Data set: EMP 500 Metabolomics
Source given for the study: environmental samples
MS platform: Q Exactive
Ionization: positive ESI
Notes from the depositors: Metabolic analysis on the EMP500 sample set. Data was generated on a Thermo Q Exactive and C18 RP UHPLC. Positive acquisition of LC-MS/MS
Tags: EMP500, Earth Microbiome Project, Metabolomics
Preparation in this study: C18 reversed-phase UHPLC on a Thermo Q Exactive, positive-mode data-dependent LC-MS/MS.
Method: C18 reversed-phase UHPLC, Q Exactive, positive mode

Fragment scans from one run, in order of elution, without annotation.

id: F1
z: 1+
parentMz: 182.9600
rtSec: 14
Mz: [58.954, 99.980, 100.024, 102.022, 117.991, 118.992, 119.988, 120.033, 130.997, 136.001, 137.002, 137.999, 140.003, 149.008, 164.921]
y: [2, 2, 4, 7, 21, 5, 6, 3, 12, 17, 4, 5, 50, 100, 4]

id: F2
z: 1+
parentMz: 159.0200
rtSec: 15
Mz: [58.954, 64.016, 86.060, 99.980, 101.060, 113.071, 117.991, 118.991, 136.001, 137.002, 141.007, 154.012, 159.017]
y: [10, 9, 2, 9, 6, 4, 100, 8, 85, 7, 4, 2, 4]

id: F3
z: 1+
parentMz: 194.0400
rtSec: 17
Mz: [64.016, 70.065, 74.097, 80.948, 82.945, 100.024, 102.022, 118.035, 118.086, 128.019, 129.020, 130.017, 131.070, 134.019, 148.027, 171.009, 176.032, 179.982, 194.043]
y: [3, 2, 7, 56, 7, 7, 2, 2, 2, 2, 5, 12, 2, 5, 2, 3, 7, 3, 100]

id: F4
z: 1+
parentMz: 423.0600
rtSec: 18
Mz: [80.948, 82.945, 140.068, 164.921, 165.001, 177.001, 185.042, 203.053, 306.851, 365.106, 366.109]
y: [17, 3, 4, 6, 7, 6, 22, 41, 3, 100, 6]

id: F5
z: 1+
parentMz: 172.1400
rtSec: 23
Mz: [72.081, 105.003, 113.071, 155.118, 156.122]
y: [4, 3, 19, 100, 5]

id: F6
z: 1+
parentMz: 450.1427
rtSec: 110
Mz: [55.018, 70.065, 73.029, 85.011, 85.028, 89.006, 105.000, 121.028, 131.016, 145.065, 149.027, 149.060, 150.063, 177.022, 177.037, 179.053, 180.056, 181.032, 182.035, 183.047, 207.048, 225.058, 226.061, 271.063, 272.066, 447.347]
y: [3, 4, 4, 2, 3, 3, 5, 6, 7, 10, 8, 83, 4, 7, 2, 51, 3, 100, 5, 2, 6, 36, 2, 84, 6, 3]

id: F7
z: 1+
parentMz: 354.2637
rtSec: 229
Mz: [55.055, 57.070, 67.055, 69.070, 79.055, 81.070, 83.086, 85.065, 91.054, 93.070, 95.086, 97.101, 100.112, 105.070, 107.086, 109.101, 111.081, 117.070, 119.086, 121.101, 125.096, 130.086, 131.086, 133.101, 135.081, 135.117, 142.123, 145.101, 147.117, 159.117, 276.232, 277.214, 291.196, 294.242, 336.255, 354.267]
y: [13, 14, 26, 25, 21, 47, 17, 17, 19, 40, 35, 14, 52, 21, 32, 21, 13, 15, 23, 28, 13, 39, 16, 24, 13, 26, 12, 12, 18, 12, 22, 27, 34, 100, 14, 59]

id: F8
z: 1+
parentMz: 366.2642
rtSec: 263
Mz: [55.055, 57.034, 67.055, 69.070, 79.054, 81.070, 91.054, 93.070, 95.086, 97.065, 105.070, 107.086, 109.101, 117.070, 119.086, 121.101, 129.070, 131.086, 133.101, 135.081, 141.070, 143.086, 145.101, 147.117, 149.097, 155.086, 157.102, 159.117, 161.096, 169.101, 171.117, 181.101, 183.117, 185.132, 197.133, 349.274]
y: [23, 24, 51, 46, 63, 77, 94, 78, 52, 36, 57, 46, 23, 95, 69, 45, 61, 100, 56, 22, 35, 59, 61, 21, 24, 35, 56, 38, 23, 36, 35, 23, 35, 29, 27, 37]

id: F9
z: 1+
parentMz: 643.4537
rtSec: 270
Mz: [223.094, 224.098, 227.090, 237.110, 238.113, 317.209, 318.213, 323.146, 324.149, 327.141, 337.162, 338.167, 349.147, 349.235, 350.151, 350.237, 367.156, 428.197, 438.221]
y: [11, 4, 7, 5, 3, 54, 4, 4, 3, 3, 4, 7, 23, 100, 3, 8, 12, 4, 5]

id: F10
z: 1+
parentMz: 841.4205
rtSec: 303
Mz: [83.049, 123.042, 141.052, 209.079, 223.094, 224.098, 227.089, 237.110, 241.105, 309.130, 310.132, 323.146, 324.150, 327.141, 337.162, 338.166, 341.158, 409.183, 423.199, 427.194, 437.215, 441.210, 509.236, 523.252, 527.248, 537.269, 623.303, 627.298, 841.417]
y: [6, 7, 3, 26, 100, 3, 18, 31, 22, 40, 2, 94, 3, 17, 36, 2, 14, 14, 27, 11, 20, 6, 3, 11, 8, 9, 3, 3, 11]

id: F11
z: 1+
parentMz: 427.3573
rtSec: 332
Mz: [55.055, 57.070, 69.070, 71.086, 80.948, 81.070, 82.945, 83.086, 93.070, 95.086, 97.101, 101.071, 101.097, 107.086, 109.101, 119.086, 121.065, 121.101, 123.081, 123.117, 135.117, 137.133, 147.117, 149.096, 149.133, 163.148, 165.091, 165.128, 167.034, 175.111, 201.127, 205.123, 215.144, 227.144, 233.154, 427.363]
y: [11, 26, 90, 9, 8, 46, 10, 41, 14, 57, 26, 9, 8, 22, 54, 9, 13, 36, 9, 25, 9, 13, 13, 8, 25, 12, 99, 10, 13, 8, 12, 8, 13, 8, 8, 100]

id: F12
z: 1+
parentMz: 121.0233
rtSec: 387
Mz: [56.050, 62.019, 74.060, 80.948, 105.070]
y: [73, 66, 62, 91, 100]

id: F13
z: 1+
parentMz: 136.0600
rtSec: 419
Mz: [63.949, 71.029, 72.028, 83.037, 91.054, 95.061, 96.068, 136.062]
y: [2, 3, 2, 2, 2, 2, 2, 100]

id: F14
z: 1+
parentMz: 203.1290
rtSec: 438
Mz: [55.940, 121.017, 128.843, 138.055, 139.027, 162.043, 162.103, 163.087, 171.154, 186.104, 203.131]
y: [5, 8, 4, 7, 18, 100, 22, 11, 6, 10, 74]

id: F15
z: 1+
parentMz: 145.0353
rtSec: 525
Mz: [56.965, 62.929, 71.049, 84.960, 85.029, 85.963, 97.008, 97.028, 99.044, 100.112, 102.970, 116.972, 118.967, 120.981, 121.966, 122.019, 127.039]
y: [3, 4, 3, 100, 4, 2, 3, 3, 8, 6, 26, 3, 4, 10, 21, 46, 3]

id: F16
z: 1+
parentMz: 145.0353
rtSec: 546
Mz: [56.965, 69.034, 71.049, 84.960, 85.028, 85.963, 97.008, 97.028, 99.044, 100.112, 102.970, 120.981, 121.966, 122.019, 127.039]
y: [4, 2, 3, 100, 4, 3, 3, 3, 9, 4, 22, 9, 9, 45, 4]

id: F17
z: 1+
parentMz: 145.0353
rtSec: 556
Mz: [56.965, 69.034, 71.050, 84.960, 85.029, 85.963, 97.008, 97.028, 99.044, 100.112, 102.970, 120.981, 121.966, 122.019, 127.039]
y: [4, 2, 3, 100, 3, 3, 4, 3, 9, 4, 26, 10, 7, 57, 3]

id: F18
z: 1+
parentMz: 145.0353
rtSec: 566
Mz: [56.965, 71.049, 81.034, 84.960, 85.029, 85.963, 97.008, 97.028, 99.044, 100.112, 102.970, 120.981, 121.966, 122.019, 127.039]
y: [4, 3, 2, 100, 4, 3, 3, 2, 9, 3, 24, 11, 6, 54, 3]
